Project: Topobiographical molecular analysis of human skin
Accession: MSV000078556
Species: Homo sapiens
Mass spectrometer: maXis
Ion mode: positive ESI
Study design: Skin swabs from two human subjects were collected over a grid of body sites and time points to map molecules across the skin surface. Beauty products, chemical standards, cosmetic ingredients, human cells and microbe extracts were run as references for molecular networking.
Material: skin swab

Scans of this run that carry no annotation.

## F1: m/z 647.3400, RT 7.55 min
strong (>30%): 337.1019 647.3385
medium (5-30%): 111.0775 125.0921 149.0595 151.0361 269.1566 315.1248 338.1057 365.1346 502.8874 527.3833 645.4442
weak (<5%): 191.1775

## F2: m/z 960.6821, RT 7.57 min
strong (>30%): 309.2780 310.2832 960.6811
medium (5-30%): 137.0622 159.1140 164.1488 176.0223 181.1151 201.1115 203.1835 265.1596 497.8266 653.4427 943.6418

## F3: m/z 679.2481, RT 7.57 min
strong (>30%): 337.1040 365.1351
medium (5-30%): 338.1075 366.1379 367.1369

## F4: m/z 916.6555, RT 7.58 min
strong (>30%): 309.2782 310.2813 916.6571
medium (5-30%): 109.0996 133.0834 563.9559 565.9621 677.9819 789.9856 899.6277 900.6438
weak (<5%): 177.1142 543.9532 678.9838

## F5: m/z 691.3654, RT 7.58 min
strong (>30%): 571.4189 691.3660
medium (5-30%): 124.0829 136.1211 337.1038 345.0838 375.2544 381.1117 391.2798 572.4172 587.4073 689.3662 689.4485 689.4821

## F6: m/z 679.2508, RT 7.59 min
strong (>30%): 337.1040 365.1357 366.1387
medium (5-30%): 338.1045
weak (<5%): 367.1383

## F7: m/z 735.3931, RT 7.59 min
strong (>30%): 735.3928
medium (5-30%): 109.0709 195.0593 246.2344 337.0999 356.8681 572.4402 615.4427 616.4504 617.4483 633.4495 634.4578 635.4531 668.8243

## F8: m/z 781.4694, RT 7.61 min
strong (>30%): 781.4708
medium (5-30%): 337.1088 659.4631 779.4182
weak (<5%): 129.0548 130.0596 163.1544 239.0836 365.1307 369.1649 381.9546 465.3156 660.4615 709.4011

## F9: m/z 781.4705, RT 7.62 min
strong (>30%): 781.4681
medium (5-30%): 99.0412 129.0533 227.1281 365.1310 367.1533 416.2411 549.3389 655.3278 659.4695 660.4709 709.4158 767.5517 779.4257

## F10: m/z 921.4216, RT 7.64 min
strong (>30%): 677.9708 789.9902 921.4258
medium (5-30%): 177.0910 229.9234 250.9114 321.9277 433.9376 453.9447 454.9301 543.9652 565.9630 678.9680 799.3745

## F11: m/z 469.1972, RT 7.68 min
strong (>30%): 105.0980 177.2019 257.2285 379.3421 439.4424
medium (5-30%): 111.1138 123.1202 275.2526 341.3378 380.3679 386.3771 400.4452 457.4542 466.6782

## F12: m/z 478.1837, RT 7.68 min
strong (>30%): 105.1005 177.2012 183.2150
medium (5-30%): 106.1020 123.1196 178.2058 201.2399 206.2001 279.1985 377.4366 379.3001 398.3381 399.3231 468.1520

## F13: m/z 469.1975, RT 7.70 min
strong (>30%): 105.0986 123.1219 177.2015 178.2041 201.2373 257.2289 275.2548 379.3471 400.9465 427.4676 449.6676 450.6713 457.4745 466.7043

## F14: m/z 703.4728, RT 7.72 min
strong (>30%): 365.3662
medium (5-30%): 163.1772 164.1798 343.3743 344.3704 366.3721 700.9742
weak (<5%): 177.2229 365.3188 550.5604

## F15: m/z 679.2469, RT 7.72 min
strong (>30%): 337.3169 365.3665
medium (5-30%): 338.3233 366.3708
weak (<5%): 339.3262 367.3685

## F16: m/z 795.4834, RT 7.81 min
strong (>30%): 795.4844
medium (5-30%): 123.0838 124.0806 130.0572 272.1197 337.1037 372.9739 431.2538 455.2140 523.2901 577.3008 669.3351 670.3447 793.5517

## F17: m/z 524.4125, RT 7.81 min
strong (>30%): 97.1018 132.0418 286.2904 365.1394 479.3980 480.3832 521.2064 521.3415 522.2266 522.3511 524.4113
medium (5-30%): 284.1751 285.2788 489.2491

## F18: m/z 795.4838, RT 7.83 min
strong (>30%): 795.4843
medium (5-30%): 111.0425 129.0512 301.1968 314.2818 359.3059 479.3525 509.3121 523.2975 577.2949 702.4568 724.4132 791.5359 793.5641

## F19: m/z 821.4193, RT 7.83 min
strong (>30%): 821.4186
medium (5-30%): 111.0398 177.0878 178.0883 477.2533 483.2169 495.2470 539.3210 545.2331 579.3004 599.2831 600.2830 617.3006 618.2900

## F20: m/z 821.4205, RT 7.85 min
strong (>30%): 821.4207
medium (5-30%): 105.0312 111.0438 137.0957 177.0884 578.2950 599.2806 617.2938 618.2947
weak (<5%): 201.1098 477.2432 495.2628 577.2913 579.3122

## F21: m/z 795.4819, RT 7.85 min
strong (>30%): 793.5609 795.4868
medium (5-30%): 129.0518 365.1319 455.2214 509.2961 577.2960 669.3442
weak (<5%): 215.1232 467.3539 523.2844 593.2886 757.5248

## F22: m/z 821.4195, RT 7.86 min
strong (>30%): 821.4210
medium (5-30%): 105.0325 129.0567 177.0899 201.1086 273.1638 445.2339 578.3002 599.2856 600.2909 617.2919 681.2686
weak (<5%): 223.0877 750.5382

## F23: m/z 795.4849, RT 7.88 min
strong (>30%): 795.4852
medium (5-30%): 111.0458 577.3041 793.5620
weak (<5%): 129.0528 177.0905 201.1120 337.0990 449.3228 455.2312 456.2329 469.2304 495.2916 524.2905

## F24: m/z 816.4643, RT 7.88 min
strong (>30%): 111.0434 177.0907 577.2977
medium (5-30%): 105.0329 129.0530 137.0349 201.1098 377.1966 465.1857 578.3038 599.2822 605.3321 799.4407 800.4389

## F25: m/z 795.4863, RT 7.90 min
strong (>30%): 795.4863
medium (5-30%): 160.1211 299.1128 328.2570 366.1375 577.2975 669.3459 683.3624 709.3937
weak (<5%): 125.0947 237.1109 471.8515 684.3741 793.5345

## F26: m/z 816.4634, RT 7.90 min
strong (>30%): 105.0331 177.0888 577.2969 578.3063
medium (5-30%): 111.0431 137.0963 173.1483 183.0976 265.0850 377.1954 599.2762 617.2891 799.4387 800.4448

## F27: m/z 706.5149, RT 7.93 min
strong (>30%): 365.1354 366.1365
medium (5-30%): 367.1365 706.5159

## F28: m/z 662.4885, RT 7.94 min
strong (>30%): 662.4876
medium (5-30%): 109.0668 109.0979 147.1087 167.1425 251.2292 300.1385 329.1728 333.3090 365.1346 609.4210 643.5195 658.5374 659.3665

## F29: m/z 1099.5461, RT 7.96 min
strong (>30%): 177.0902 377.1954 577.3005
medium (5-30%): 105.0329 111.0428 178.0939 183.1003 201.1104 255.1590 378.1985 578.3035 777.4048 778.4084 905.4525

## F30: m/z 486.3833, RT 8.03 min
strong (>30%): 486.3832
medium (5-30%): 105.0310 313.2686 453.3607 466.3895
weak (<5%): 105.0107 130.0482 161.9933 225.0622 257.2266 427.3590 482.3912 483.9776 484.3056

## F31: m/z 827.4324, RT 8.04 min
strong (>30%): 485.2882 486.2872
medium (5-30%): 119.0827 177.0933 201.1122 320.1847 365.1379 366.1456 438.2595 481.3699 487.2918 488.3135 527.1870 717.4108

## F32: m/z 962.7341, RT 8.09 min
strong (>30%): 962.7346
medium (5-30%): 163.0679 173.1493 231.1976 233.1841 291.2498 338.1013 365.1357 482.1421 574.3163 766.6983 942.6212
weak (<5%): 101.0595 186.1121

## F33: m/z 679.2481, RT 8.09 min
strong (>30%): 337.1029 365.1349
medium (5-30%): 338.1056 366.1380
weak (<5%): 367.1368

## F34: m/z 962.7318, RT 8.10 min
strong (>30%): 962.7365
medium (5-30%): 105.0698 106.0789 173.1541 175.1145 348.2263 499.3810 506.8092 624.3726 723.4069 741.4679 945.7079 945.7554 959.6577

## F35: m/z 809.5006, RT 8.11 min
strong (>30%): 809.5013
medium (5-30%): 111.0419 129.0558 223.0683 290.1618 365.1347 452.2455 469.2309 577.3740 639.4706 683.3674 708.5981 722.8151 807.5563

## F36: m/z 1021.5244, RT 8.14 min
strong (>30%): 799.3864 1021.5257
medium (5-30%): 139.0455 177.0881 255.1583 477.2383 495.2571 599.2868 777.3986 778.3996 800.3900 817.4043 818.4030 881.3658

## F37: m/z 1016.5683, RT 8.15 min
strong (>30%): 177.0900 201.1099 202.1137 377.1985 477.2489 677.3445 777.4008 778.4192 799.3892 800.3922 817.4005 999.5496 1000.5435
medium (5-30%): 255.1595

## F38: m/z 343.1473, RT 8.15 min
strong (>30%): 105.0334 163.0738
medium (5-30%): 120.8357 164.0769 239.1083 340.3911
weak (<5%): 106.0405 186.0093

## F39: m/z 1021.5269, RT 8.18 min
strong (>30%): 1021.5258
medium (5-30%): 177.0905 545.2373 745.3351 799.3875 800.3865 817.3944
weak (<5%): 255.1515 377.1963 599.2828 777.4041 778.4093 801.3961 818.4067

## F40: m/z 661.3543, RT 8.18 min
strong (>30%): 661.3536
medium (5-30%): 162.0996 177.0911 201.1114 227.1209 241.2031 365.1251 377.1927 507.4027 508.4142 541.3988 542.4115 589.4773 659.4296

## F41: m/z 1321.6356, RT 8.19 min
strong (>30%): 1321.6385
medium (5-30%): 177.0906 1318.6852
weak (<5%): 201.1115 255.1603 377.1934 378.1987 745.3369 799.3903 945.4518 946.4549 1316.6686 1317.6829 1319.6831

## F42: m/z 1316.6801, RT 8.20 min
strong (>30%): 177.0904 377.1950 1316.6782
medium (5-30%): 105.0324 111.0440 178.0936 183.1006 201.1121 255.1574 378.1956 383.2072 401.2147 577.2961 945.4481

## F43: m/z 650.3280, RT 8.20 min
strong (>30%): 177.0890 337.1035
medium (5-30%): 105.0341 201.1126 327.2552 338.1042 339.1087 377.1960 378.2004 647.4575 647.4968
weak (<5%): 123.0419 355.2175 489.7652

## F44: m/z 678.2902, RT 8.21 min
strong (>30%): 337.1045 365.1347
medium (5-30%): 338.1056 366.1396 678.2913
weak (<5%): 599.4865

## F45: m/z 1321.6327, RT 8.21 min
strong (>30%): 1321.6370
medium (5-30%): 1318.6945
weak (<5%): 177.0926 201.1145 255.1528 377.1927 378.2021 800.3968 945.4429 946.4385 999.4816 1316.6714 1317.6873 1319.6859

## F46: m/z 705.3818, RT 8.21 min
strong (>30%): 365.1345 705.3823
medium (5-30%): 163.0741 366.1377 585.4318 586.4355
weak (<5%): 105.0338

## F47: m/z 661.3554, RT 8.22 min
strong (>30%): 661.3567
medium (5-30%): 105.0331 123.0463 177.0960 243.1151 303.2082 320.2130 322.1121 329.7427 428.7420 468.3850 541.4039 581.4671 651.4819

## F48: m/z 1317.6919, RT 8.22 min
strong (>30%): 165.0900 177.0909 201.1048 255.1549 377.1937 378.1985 476.5401 577.2927 1199.5901 1317.6755
medium (5-30%): 254.1682 278.1511 337.1122 945.4252

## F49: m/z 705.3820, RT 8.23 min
strong (>30%): 365.1346 705.3795
medium (5-30%): 366.1382 585.4321 586.4367

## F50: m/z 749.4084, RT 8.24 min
strong (>30%): 749.4095
medium (5-30%): 173.1500 262.1957 269.7221 270.2281 365.1339 585.4313 629.4589 630.4572 647.4676 648.4756 649.4734 746.0267 747.4689

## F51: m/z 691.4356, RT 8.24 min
strong (>30%): 227.1268 397.2226 398.2252 415.2296 483.3655 653.4614 654.4631 691.4457
medium (5-30%): 125.0951 228.1294 416.2311 417.2334 484.3708 689.4980

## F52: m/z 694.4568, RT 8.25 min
strong (>30%): 694.4586
medium (5-30%): 95.0885 125.0973 149.0569 156.1012 227.1286 228.1205 231.1544 262.1860 355.2732 379.1576 433.0428 691.4734 692.4731

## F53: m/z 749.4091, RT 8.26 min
strong (>30%): 749.4036
medium (5-30%): 115.1134 231.1918 233.1779 243.1667 298.7310 365.1315 495.4378 629.4557 630.4648 631.4583 648.4767 715.4327 747.4622

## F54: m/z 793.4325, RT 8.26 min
strong (>30%): 793.4320
medium (5-30%): 122.0776 141.1159 265.1010 365.1333 391.7177 406.3158 415.2329 473.9047 673.4844 673.7426 674.4842 692.5013 693.4990

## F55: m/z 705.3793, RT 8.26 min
strong (>30%): 365.1344
medium (5-30%): 163.0749 366.1393 585.4380 705.3801
weak (<5%): 239.0863

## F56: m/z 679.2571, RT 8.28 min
strong (>30%): 337.1020 365.1343
medium (5-30%): 338.1052 366.1376
weak (<5%): 177.0890 341.2667 367.1429

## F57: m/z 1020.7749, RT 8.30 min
strong (>30%): 1020.7725
medium (5-30%): 115.1123 173.1511 174.1544 175.1344 227.1070 231.1962 257.2197 318.9018 405.3191 611.3856 1000.8160 1017.7352 1018.7010

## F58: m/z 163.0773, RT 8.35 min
strong (>30%): 105.0332
medium (5-30%): 106.0368 115.9661 117.9614 125.9857

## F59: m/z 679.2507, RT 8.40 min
strong (>30%): 337.1041 365.1347 366.1381
medium (5-30%): 137.0971 177.0903 338.1056 341.2690 367.1394 377.1910
weak (<5%): 342.2606 662.4607

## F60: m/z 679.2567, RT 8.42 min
strong (>30%): 337.1028 365.1346
medium (5-30%): 123.0441 177.0909 338.1046 341.2673 366.1366
weak (<5%): 377.1947 663.4005
